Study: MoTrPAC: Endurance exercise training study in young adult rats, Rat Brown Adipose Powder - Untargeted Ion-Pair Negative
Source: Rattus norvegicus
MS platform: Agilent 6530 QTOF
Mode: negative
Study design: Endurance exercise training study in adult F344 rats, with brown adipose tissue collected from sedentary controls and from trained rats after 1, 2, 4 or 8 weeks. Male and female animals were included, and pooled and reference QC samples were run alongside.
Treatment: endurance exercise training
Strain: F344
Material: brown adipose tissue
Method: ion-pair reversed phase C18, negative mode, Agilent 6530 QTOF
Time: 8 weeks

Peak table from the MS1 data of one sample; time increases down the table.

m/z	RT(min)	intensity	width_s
564.294	14.56	3.4e3	4
283.253	14.56	3.0e3	14
967.988	14.56	2.0e3	14
283.228	14.58	4.8e3	6
611.358	14.58	2.6e3	7
990.962	14.60	7.2e3	17
1160.907	14.60	5.3e3	10
494.279	14.60	4.0e3	10
529.313	14.60	3.3e3	5
991.981	14.60	2.9e3	13
554.286	14.60	2.1e3	24
1158.998	14.60	1.8e3	9
822.012	14.61	3.3e3	15
1064.000	14.61	2.9e3	13
565.313	14.61	2.2e3	9
716.265	14.61	2.0e3	18
227.195	14.63	6.4e3	5
323.157	14.63	6.3e3	8
745.445	14.63	5.1e3	5
754.497	14.63	4.2e3	6
527.310	14.63	3.4e3	5
297.233	14.63	2.3e3	10
493.321	14.63	1.9e3	26
632.261	14.63	1.9e3	20
644.313	14.63	1.8e3	9
1070.175	14.65	7.0e3	6
1155.150	14.65	5.5e3	6
809.569	14.65	5.2e3	17
280.153	14.65	5.1e3	17
543.349	14.65	2.3e3	4
753.477	14.65	2.3e3	5
557.410	14.66	8.1e3	5
323.162	14.66	7.5e3	9
132.920	14.66	5.1e3	60
554.437	14.66	3.0e3	5
293.172	14.66	2.5e3	11
497.294	14.66	2.3e3	17
631.295	14.66	2.2e3	8
411.086	14.66	2.1e3	8
478.137	14.68	2.3e3	7
1100.000	14.68	2.2e3	9
1070.188	14.70	7.6e3	8
1155.163	14.70	5.2e3	9
506.190	14.70	5.2e3	4
625.331	14.70	5.2e3	8
734.393	14.70	4.6e3	4
752.474	14.70	4.3e3	8
1064.432	14.70	4.3e3	9
1149.407	14.70	3.6e3	8
374.153	14.70	3.6e3	9
551.303	14.70	2.2e3	24
979.457	14.71	4.7e3	8
489.354	14.71	4.5e3	11
817.260	14.71	3.6e3	9
580.324	14.71	3.5e3	4
987.212	14.71	2.6e3	8
637.343	14.71	2.6e3	6
498.252	14.71	2.3e3	4
565.321	14.71	2.0e3	8
979.995	14.73	6.8e3	6
529.279	14.73	6.2e3	4
494.285	14.73	4.3e3	11
659.327	14.73	3.1e3	7
526.302	14.73	2.8e3	4
555.332	14.73	2.7e3	6
744.302	14.73	2.0e3	7
1000.278	14.73	1.9e3	7
1118.012	14.73	1.8e3	5
540.301	14.75	6.4e3	5
441.243	14.75	5.8e3	5
931.439	14.75	3.3e3	3
953.424	14.75	2.9e3	5
283.258	14.75	2.5e3	6
528.462	14.75	2.4e3	8
829.276	14.75	2.0e3	7
1044.150	14.76	4.4e3	4
730.603	14.76	3.2e3	11
568.344	14.76	2.2e3	9
680.266	14.81	7.6e3	4
544.280	14.81	6.7e3	7
522.303	14.81	5.2e3	4
557.428	14.83	6.1e3	7
836.053	14.83	3.9e3	12
738.280	14.83	3.6e3	8
829.297	14.83	2.6e3	12
744.321	14.83	2.2e3	12
914.275	14.83	1.9e3	12
323.189	14.85	6.8e3	4
531.273	14.85	5.9e3	4
1089.987	14.85	4.7e3	12
295.228	14.85	3.7e3	4
388.180	14.85	2.2e3	9
450.263	14.86	7.8e3	5
520.268	14.86	7.3e3	5
826.471	14.86	5.7e3	5
670.233	14.86	5.1e3	5
690.299	14.86	4.3e3	5
552.331	14.86	4.0e3	5
755.212	14.86	3.6e3	5
669.297	14.86	3.4e3	7
659.344	14.86	3.1e3	14
848.453	14.86	3.0e3	5
492.165	14.86	2.3e3	9
933.429	14.86	2.1e3	5
570.326	14.86	2.1e3	4
621.392	14.86	2.0e3	11
565.336	14.86	1.9e3	8
557.385	14.88	7.9e3	5
407.188	14.88	7.8e3	11
378.157	14.88	5.5e3	5
592.252	14.88	3.2e3	5
637.361	14.88	2.9e3	11
860.256	14.88	2.6e3	4
335.190	14.88	2.6e3	4
1099.250	14.88	1.8e3	8
751.277	14.90	6.2e3	5
929.494	14.90	5.0e3	5
921.233	14.90	3.6e3	5
531.349	14.90	3.4e3	4
225.186	14.90	3.3e3	8
1014.472	14.90	2.9e3	5
802.469	14.90	2.6e3	5
402.261	14.90	2.2e3	7
1099.449	14.90	2.0e3	6
415.354	14.90	2.0e3	10
566.331	14.91	5.4e3	6
836.255	14.91	5.1e3	5
1174.965	14.91	3.8e3	13
976.306	14.91	2.3e3	8
297.244	14.91	2.1e3	16
920.027	14.93	7.2e3	13
928.290	14.93	6.5e3	10
1005.006	14.93	5.2e3	13
367.216	14.93	4.5e3	7
313.169	14.93	3.2e3	18
1183.223	14.93	2.4e3	11
1098.245	14.95	4.7e3	10
1013.268	14.95	4.6e3	10
972.371	14.95	4.4e3	5
852.584	14.95	4.0e3	9
714.295	14.95	4.0e3	5
609.255	14.95	4.0e3	5
435.211	14.95	3.6e3	4
850.467	14.95	3.5e3	7
892.517	14.95	3.5e3	5
751.074	14.95	3.3e3	12
944.943	14.95	3.1e3	6
303.233	14.95	2.7e3	5
780.528	14.95	2.1e3	7
835.513	14.95	2.1e3	4
570.302	14.96	8.0e3	4
626.347	14.96	7.7e3	6
811.515	14.96	4.3e3	4
694.233	14.96	2.3e3	11
706.283	14.96	2.3e3	7
100.934	14.96	1.8e3	32
670.233	14.98	8.3e3	5
755.211	14.98	5.4e3	5
528.274	14.98	5.4e3	4
279.234	14.98	4.9e3	6
953.494	14.98	4.3e3	4
411.242	14.98	4.0e3	5
1038.471	14.98	2.7e3	5
925.165	14.98	2.6e3	4
485.324	14.98	2.5e3	6
482.348	14.98	2.1e3	5
825.233	14.98	2.1e3	4
1123.448	14.98	2.0e3	7
1002.321	14.98	2.0e3	12
604.403	14.98	1.8e3	5
775.276	15.00	8.2e3	6
526.294	15.00	5.6e3	4
1030.208	15.00	5.5e3	4
1115.187	15.00	3.6e3	7
840.187	15.00	3.5e3	5
687.325	15.00	3.5e3	5
1043.611	15.00	3.0e3	4
740.256	15.00	2.7e3	4
1148.651	15.00	2.6e3	4
1010.142	15.00	2.1e3	8
655.423	15.01	8.5e3	5
741.247	15.01	7.7e3	6
826.224	15.01	5.0e3	5
911.200	15.01	3.7e3	4
540.331	15.01	3.0e3	5
996.178	15.01	2.5e3	4
1081.156	15.01	2.2e3	4
653.291	15.01	2.1e3	7
684.348	15.01	2.1e3	5
948.372	15.03	7.1e3	6
844.518	15.03	5.2e3	6
646.235	15.03	5.0e3	6
543.308	15.03	4.7e3	6
1124.654	15.03	4.4e3	4
1052.338	15.03	3.4e3	9
557.361	15.03	3.0e3	5
816.189	15.03	2.6e3	6
1019.612	15.03	2.5e3	4
1091.187	15.05	7.4e3	7
1185.632	15.05	6.8e3	4
663.324	15.05	6.5e3	6
1176.164	15.05	5.6e3	6
660.351	15.05	5.3e3	6
995.612	15.05	4.5e3	4
731.212	15.05	3.1e3	6
830.502	15.05	3.1e3	6
522.291	15.05	2.6e3	7
504.311	15.05	2.5e3	7
558.294	15.05	2.4e3	15
901.167	15.05	2.1e3	4
858.533	15.06	6.6e3	5
349.206	15.06	3.9e3	5
758.425	15.06	3.0e3	4
1028.485	15.06	2.8e3	6
519.366	15.06	2.0e3	5
915.477	15.06	1.9e3	6
271.228	15.08	4.4e3	7
251.202	15.08	3.8e3	4
943.510	15.08	3.3e3	5
496.265	15.08	3.0e3	5
421.205	15.08	2.7e3	7
595.135	15.08	2.7e3	12
671.353	15.08	2.2e3	7
1113.464	15.08	2.1e3	5
607.336	15.10	5.6e3	5
767.259	15.10	5.0e3	5
681.298	15.10	3.5e3	5
947.466	15.10	3.4e3	6
961.483	15.10	3.2e3	5
852.236	15.10	3.1e3	5
433.237	15.10	2.5e3	7
868.562	15.10	2.0e3	13
953.040	15.10	1.9e3	16
526.459	15.10	1.8e3	4
526.295	15.11	7.3e3	5
1050.320	15.11	2.9e3	7
401.899	15.13	8.0e3	31
631.336	15.13	5.5e3	6
564.344	15.13	3.8e3	6
628.361	15.13	2.5e3	5
569.321	15.13	2.5e3	7
647.322	15.13	2.4e3	10
611.272	15.13	1.9e3	4
508.222	15.13	1.9e3	8
982.207	15.15	6.7e3	5
1067.184	15.15	4.9e3	5
680.366	15.15	2.2e3	4
804.398	15.15	1.9e3	4
919.509	15.15	1.9e3	6
573.423	15.16	6.5e3	5
367.231	15.16	5.2e3	13
1152.163	15.16	4.0e3	5
834.532	15.16	3.3e3	6
570.326	15.16	2.2e3	13
98.956	15.16	2.1e3	12
231.943	15.18	4.7e3	16
1081.717	15.18	4.3e3	12
1166.696	15.18	3.9e3	12
607.260	15.18	3.8e3	6
473.232	15.18	2.9e3	4
457.400	15.18	2.4e3	7
629.243	15.18	2.2e3	5
352.246	15.18	2.1e3	33
868.063	15.18	2.1e3	14
826.787	15.20	8.3e3	14
679.110	15.20	8.0e3	12
764.088	15.20	5.8e3	11
849.065	15.20	5.6e3	12
594.268	15.20	4.4e3	4
934.043	15.20	4.0e3	11
1019.020	15.20	3.5e3	11
1103.997	15.20	2.9e3	10
510.159	15.20	2.4e3	12
1188.974	15.20	2.1e3	8
574.335	15.20	2.0e3	6
741.808	15.21	8.4e3	15
911.764	15.21	7.0e3	13
996.741	15.21	6.1e3	13
297.244	15.21	4.7e3	6
239.202	15.21	2.8e3	5
502.293	15.21	2.7e3	5
801.529	15.21	1.9e3	4
886.210	15.23	6.5e3	5
1056.165	15.23	3.4e3	5
719.274	15.23	3.4e3	5
543.324	15.23	3.0e3	7
161.093	15.23	2.5e3	6
461.364	15.23	2.4e3	6
974.207	15.23	1.9e3	5
801.232	15.25	8.2e3	5
563.271	15.25	6.1e3	5
458.349	15.25	5.1e3	6
971.187	15.25	4.8e3	5
461.322	15.25	4.7e3	5
604.361	15.25	4.2e3	6
804.249	15.25	3.5e3	5
733.226	15.25	3.5e3	4
1141.143	15.25	3.2e3	5
648.248	15.25	3.2e3	4
673.368	15.25	3.1e3	5
889.228	15.25	3.0e3	5
368.238	15.25	2.2e3	22
668.314	15.26	7.7e3	4
924.370	15.26	6.8e3	5
838.268	15.26	6.0e3	5
687.383	15.26	5.4e3	5
585.304	15.26	5.2e3	4
753.292	15.26	5.1e3	5
923.245	15.26	3.6e3	4
713.352	15.26	3.0e3	7
460.282	15.26	2.7e3	4
62.988	15.26	2.6e3	28
1008.223	15.26	2.5e3	4
482.334	15.26	2.1e3	5
692.315	15.26	2.0e3	7
684.409	15.26	2.0e3	5
707.210	15.28	6.8e3	5
513.310	15.28	6.6e3	4
792.188	15.28	4.3e3	5
877.166	15.28	3.4e3	3
962.142	15.28	2.5e3	4
526.460	15.28	1.8e3	7
622.233	15.30	7.6e3	5
528.474	15.30	4.9e3	14
983.210	15.30	4.6e3	7
1117.566	15.30	4.0e3	4
601.363	15.30	3.9e3	5
1078.667	15.30	3.9e3	4
534.282	15.30	3.8e3	5
359.221	15.30	3.3e3	4
1019.650	15.30	3.0e3	5
362.195	15.30	3.0e3	5
899.235	15.30	2.2e3	7
515.276	15.30	2.2e3	4
733.440	15.30	2.1e3	5
727.413	15.30	2.1e3	7
772.548	15.31	7.3e3	4
1032.587	15.31	7.2e3	4
820.516	15.31	3.9e3	7
689.415	15.31	3.2e3	5
724.301	15.31	2.9e3	7
645.388	15.31	2.8e3	5
1134.658	15.31	2.4e3	4
721.326	15.31	2.1e3	7
806.500	15.33	5.2e3	7
540.332	15.33	3.9e3	6
313.175	15.33	2.4e3	4
385.272	15.33	2.3e3	7
394.182	15.33	2.1e3	4
718.352	15.33	2.1e3	6
1045.666	15.35	6.3e3	5
950.386	15.35	4.7e3	5
353.217	15.35	3.6e3	8
1152.163	15.36	7.4e3	10
472.233	15.36	4.6e3	7
381.247	15.36	4.5e3	13
484.364	15.36	3.6e3	5
568.343	15.36	2.5e3	8
1067.649	15.36	2.5e3	5
569.342	15.36	2.5e3	6
608.354	15.36	2.5e3	7
487.342	15.36	2.2e3	6
792.484	15.36	2.2e3	7
1152.626	15.36	2.1e3	6
413.291	15.38	6.8e3	4
1004.336	15.38	4.4e3	9
742.271	15.38	3.7e3	6
684.297	15.38	3.7e3	5
827.250	15.38	3.0e3	4
506.293	15.38	1.9e3	4
704.298	15.38	1.8e3	7
1143.581	15.40	2.7e3	6
481.308	15.40	1.9e3	8
903.182	15.41	7.6e3	6
560.299	15.41	6.8e3	5
1058.602	15.41	4.1e3	5
957.595	15.41	4.0e3	4
1158.113	15.41	3.4e3	6
363.221	15.41	3.2e3	4
979.576	15.41	2.9e3	3
482.299	15.41	2.6e3	4
390.312	15.41	2.4e3	39
1163.648	15.41	2.4e3	7
528.310	15.43	6.9e3	5
999.641	15.43	6.1e3	4
988.158	15.43	5.7e3	6
1078.667	15.43	4.6e3	6
1073.136	15.43	4.3e3	6
1084.619	15.43	4.1e3	4
1104.683	15.43	3.7e3	5
665.339	15.43	3.5e3	6
662.366	15.43	3.2e3	5
541.290	15.43	2.7e3	5
1169.596	15.43	2.6e3	4
1189.660	15.43	2.4e3	4
1008.223	15.45	6.6e3	8
729.388	15.45	5.8e3	5
1178.179	15.45	4.9e3	6
633.352	15.45	2.5e3	5
1093.201	15.46	5.3e3	7
